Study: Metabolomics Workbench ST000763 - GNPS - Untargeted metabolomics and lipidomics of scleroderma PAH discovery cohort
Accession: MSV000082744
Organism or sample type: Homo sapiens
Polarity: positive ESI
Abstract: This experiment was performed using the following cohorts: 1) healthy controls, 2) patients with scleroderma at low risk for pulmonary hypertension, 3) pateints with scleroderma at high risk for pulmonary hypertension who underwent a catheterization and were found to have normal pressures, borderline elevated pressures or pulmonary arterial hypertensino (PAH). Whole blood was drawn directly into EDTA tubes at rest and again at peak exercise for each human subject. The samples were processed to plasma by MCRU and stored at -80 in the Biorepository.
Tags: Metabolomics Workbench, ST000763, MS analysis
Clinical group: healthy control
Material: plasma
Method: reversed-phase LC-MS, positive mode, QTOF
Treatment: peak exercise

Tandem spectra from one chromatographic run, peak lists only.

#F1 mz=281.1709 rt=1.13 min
263.2383, 8
207.0932, 10
206.0860, 7
155.0556, 6
151.0278, 100
150.0266, 83
149.0215, 64
127.0844, 6
95.0878, 5
57.0732, 7

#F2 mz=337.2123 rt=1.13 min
337.2136, 100
238.1538, 15
238.1292, 7
187.1142, 15
159.1191, 26
145.1087, 8
144.0963, 6
133.0652, 30
84.0853, 9
59.0623, 70

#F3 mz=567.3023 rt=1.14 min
508.2637, 4
508.2459, 7
301.1392, 100
289.1526, 40

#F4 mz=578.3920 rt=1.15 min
578.3959, 18
561.2770, 6
520.3385, 26
451.1651, 7
312.2292, 81
267.1718, 100
211.1090, 24
184.0733, 10
155.0464, 15
98.9849, 7

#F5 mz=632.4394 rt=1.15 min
632.4411, 5
366.2765, 100
267.1719, 14
100.1130, 20

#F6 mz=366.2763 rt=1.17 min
366.2765, 91
267.1723, 33
211.1093, 12
155.0468, 11
100.1135, 100
98.9856, 26
88.1138, 13
88.0769, 8
83.0873, 12

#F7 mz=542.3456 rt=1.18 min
525.1812, 16
483.2475, 100
337.2742, 12
309.1710, 17
291.1604, 11
249.1121, 44
231.1014, 19
146.9822, 11
133.0652, 18
100.1132, 41

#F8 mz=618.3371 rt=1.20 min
559.1682, 9
558.2867, 100
519.2417, 14
502.2628, 43
499.2138, 21
455.1840, 30
443.1830, 10
319.1932, 30
104.1084, 23
100.1127, 26

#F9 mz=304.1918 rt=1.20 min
287.2050, 10
287.1592, 44
286.2026, 6
193.1260, 21
193.1190, 12
135.0799, 100
113.0599, 62
107.0508, 38
98.9758, 10
77.0400, 8

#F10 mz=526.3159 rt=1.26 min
524.6104, 4
508.2806, 36
467.2763, 15
385.2752, 100
354.2792, 8
311.2389, 4
119.0874, 4
100.1140, 5

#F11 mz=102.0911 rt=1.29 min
102.0932, 84
74.0988, 7
60.0840, 14
60.0478, 100
58.0689, 9

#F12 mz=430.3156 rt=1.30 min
430.3163, 100
413.2118, 1
353.1816, 2
202.1797, 11
185.1063, 1
185.0912, 2
142.1591, 14
133.0672, 2
113.0595, 2
100.1144, 5

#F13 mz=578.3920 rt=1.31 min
578.3936, 14
520.3400, 100
502.3280, 8
184.0733, 11

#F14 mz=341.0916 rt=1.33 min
341.0949, 100
251.0395, 10
165.0820, 2
155.0874, 3
152.0680, 14
100.1133, 15

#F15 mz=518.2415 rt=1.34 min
473.2055, 13
459.2468, 100
455.1984, 9
455.1817, 11
431.1711, 16
313.2731, 35
239.2377, 5
146.9825, 28
88.1132, 23
88.0761, 14

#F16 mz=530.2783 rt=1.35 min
530.2820, 100
479.1946, 2
431.1743, 8
389.2703, 17
269.2222, 1
100.1124, 31
83.0869, 2

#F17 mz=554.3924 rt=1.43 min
554.3934, 19
496.3404, 100
184.0735, 39

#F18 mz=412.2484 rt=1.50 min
412.2485, 100
395.1768, 5
382.2627, 4
311.2408, 6
265.0490, 17
100.1140, 85
83.0880, 8

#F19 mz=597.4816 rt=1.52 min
597.4729, 74
535.2834, 24
498.3419, 100
497.3405, 54
496.3324, 78
480.3243, 7
185.0752, 6
184.0718, 16
104.1084, 11
59.0645, 6

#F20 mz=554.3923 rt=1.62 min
554.3922, 13
496.3388, 100
478.3284, 8
184.0731, 13

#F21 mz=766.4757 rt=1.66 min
766.4832, 91
706.2324, 6
617.1967, 4
544.3284, 10
519.3235, 41
518.3203, 100
497.3564, 5
485.2583, 8
460.2519, 8
459.2438, 33

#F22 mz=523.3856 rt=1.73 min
505.3488, 64
340.2937, 6
185.0762, 32
184.0731, 100
124.9991, 7
105.1112, 6
104.1079, 23

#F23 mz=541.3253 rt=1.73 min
541.3311, 100
523.4380, 10
511.7967, 5
506.4181, 3
504.3379, 10
321.2077, 4
281.2471, 3
219.1751, 6
184.0719, 3
104.1080, 6

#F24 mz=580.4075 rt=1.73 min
580.4064, 14
522.3548, 100
504.3452, 7
184.0729, 12

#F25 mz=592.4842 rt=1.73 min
592.4908, 79
557.4527, 100
539.4398, 10
534.3479, 15
532.3359, 18
493.2349, 21
437.1721, 13
279.2323, 52
277.2164, 15
100.1123, 10

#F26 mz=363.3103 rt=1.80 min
345.2226, 10
303.2153, 100
281.1762, 10
280.2055, 17
251.0438, 16
242.9936, 18
195.1210, 43
139.0477, 5
133.0849, 7
89.0656, 18

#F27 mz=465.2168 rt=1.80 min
465.2155, 30
448.3524, 16
331.1464, 51
313.1313, 10
259.0141, 11
237.1617, 26
235.1482, 100
223.1490, 13
220.1230, 34
119.0854, 11

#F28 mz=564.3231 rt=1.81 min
564.3230, 100
465.2194, 16
340.2552, 8
331.1456, 22
313.1342, 7
237.1636, 9
235.1478, 44
223.1463, 7
220.1229, 8
100.1123, 15

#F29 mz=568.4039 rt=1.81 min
568.4106, 17
510.3560, 100
492.3438, 6
184.0732, 29

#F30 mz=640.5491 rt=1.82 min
640.5497, 100
580.3989, 3
577.4807, 4
559.4702, 1
523.4314, 1
317.2702, 2
281.2461, 2
127.1110, 1
100.1135, 21
83.0875, 1

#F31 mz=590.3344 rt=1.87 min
590.3365, 79
532.3364, 4
491.2316, 21
435.1686, 100
379.1078, 5
229.0018, 22
183.0407, 6
100.1130, 5

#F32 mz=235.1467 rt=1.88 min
235.1488, 57
220.1262, 100
219.1174, 6
218.1127, 31
205.1044, 31
179.1065, 28
163.0708, 4
100.1122, 5
57.0786, 6

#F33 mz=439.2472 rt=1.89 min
439.2474, 50
379.2173, 18
319.1944, 100
207.1007, 5

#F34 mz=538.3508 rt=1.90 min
538.3489, 44
521.4189, 17
503.4102, 32
480.3466, 100
467.3842, 10
465.1827, 16
439.2482, 17
437.1801, 9
259.0120, 12
100.1126, 18

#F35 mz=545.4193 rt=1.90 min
545.4137, 100
486.2674, 97
485.2920, 16
485.2494, 18
446.2355, 40
445.2306, 11
445.2202, 7
441.1874, 12
184.0724, 7
104.1082, 14

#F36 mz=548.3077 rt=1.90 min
531.2746, 100
530.3657, 20
503.2549, 16
489.2413, 23
447.1917, 7
397.1997, 10
263.1270, 10
184.0724, 46
119.0868, 27
104.1077, 12

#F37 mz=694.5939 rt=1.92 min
694.5960, 100
636.4261, 5
636.3918, 3
595.4899, 2
579.5338, 12
577.4840, 12
559.4722, 3
532.3371, 3
184.0737, 5
100.1126, 12

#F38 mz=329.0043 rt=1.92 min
329.0031, 88
253.0063, 22
252.9921, 17
251.0046, 26
250.9929, 9
176.9820, 14
174.9905, 45
98.9849, 100
80.9774, 7

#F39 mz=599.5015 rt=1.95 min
599.4946, 100
526.2931, 9
512.3707, 12
511.3558, 7
510.3539, 5
470.2346, 19
219.1736, 21
184.0698, 4
163.1144, 4
59.0640, 9

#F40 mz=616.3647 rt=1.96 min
616.3600, 50
599.4678, 16
557.1661, 100
554.3113, 13
534.3321, 15
517.2524, 11
451.2242, 9
417.2660, 17
416.2554, 18
415.2514, 11

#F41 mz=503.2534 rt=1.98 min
503.2569, 100
447.1945, 50
435.1866, 3
369.1811, 10
313.1214, 34
283.1096, 9
229.0043, 5
227.0488, 8
175.0188, 5
171.1132, 4

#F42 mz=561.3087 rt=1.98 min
561.3065, 100
543.4718, 2
532.3414, 5
441.0967, 2
281.1751, 2
73.0786, 1
59.0641, 14

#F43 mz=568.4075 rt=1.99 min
568.4070, 14
510.3552, 100
492.3458, 7
184.0737, 12

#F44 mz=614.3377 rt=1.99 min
614.3367, 87
597.4549, 40
579.4873, 19
532.3358, 100
473.2636, 32
451.2205, 28
415.2534, 88
177.1104, 16
133.0859, 18
89.0604, 12

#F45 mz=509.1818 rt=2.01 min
509.1856, 100
492.2251, 18
453.1238, 41
436.1691, 7
435.1627, 6
397.0638, 8
380.0958, 9
379.0959, 9
321.0289, 5
223.0517, 17

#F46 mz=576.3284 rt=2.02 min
576.3267, 100
531.2747, 73
433.1548, 7
411.1814, 6
397.2010, 13
307.1183, 4
263.1285, 13
133.0646, 7
119.0860, 31
88.1132, 14

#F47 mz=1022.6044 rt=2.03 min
1022.6103, 19
534.2761, 13
492.3449, 100
433.1551, 6

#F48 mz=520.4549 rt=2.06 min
520.4583, 100
503.2549, 33
447.1941, 13
421.3547, 3
313.1185, 7
283.1101, 1
239.1473, 3
184.0727, 3
100.1137, 15
83.0878, 2

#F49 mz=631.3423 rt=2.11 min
532.2775, 100
531.2736, 25
398.2047, 15
397.2007, 9
263.1283, 12
133.0647, 8
120.0894, 9
119.0861, 29
101.1156, 8
100.1134, 28

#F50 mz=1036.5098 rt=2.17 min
1036.5194, 25
548.2963, 37
531.2717, 100
397.2047, 6
119.0867, 4

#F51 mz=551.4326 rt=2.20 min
551.4361, 82
534.2888, 35
295.1946, 100
119.0856, 7

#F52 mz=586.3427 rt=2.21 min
586.3440, 71
569.4739, 32
551.4631, 30
487.2380, 100
373.2332, 14
372.2322, 17
317.2701, 33
299.2591, 11
281.2466, 41
235.1093, 14

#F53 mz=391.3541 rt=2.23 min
391.3569, 7
279.1593, 7
167.0335, 12
149.0235, 100

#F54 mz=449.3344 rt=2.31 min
431.3494, 34
413.3465, 13
366.1938, 9
350.2108, 9
319.2085, 6
189.1699, 7
59.0635, 100

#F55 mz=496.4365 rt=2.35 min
479.3959, 26
283.1759, 100
184.0737, 5
177.1124, 11
133.0865, 21
89.0614, 13

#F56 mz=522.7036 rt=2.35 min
504.4182, 25
504.3535, 13
504.3429, 19
459.2234, 12
240.1011, 17
184.0714, 100
159.1133, 16
132.1430, 14
104.1090, 16
100.1120, 20

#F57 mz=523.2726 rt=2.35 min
523.2740, 100
521.5987, 3
506.3616, 6
505.4257, 21
487.4046, 4
463.2056, 7
403.2152, 27
235.1461, 4
184.0737, 6
59.0633, 15

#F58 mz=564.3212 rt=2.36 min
564.3257, 100
465.2183, 9
331.1449, 45
313.1372, 4
237.1636, 8
235.1490, 35
225.0695, 3
223.1464, 5
220.1246, 7
100.1123, 5

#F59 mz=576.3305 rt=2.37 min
576.3293, 100
558.4550, 5
531.2763, 83
411.1850, 9
397.2012, 12
307.1204, 6
279.1267, 4
263.1299, 10
133.0672, 7
119.0865, 27

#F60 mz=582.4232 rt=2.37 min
582.4254, 13
524.3716, 100
506.3585, 7
184.0731, 11
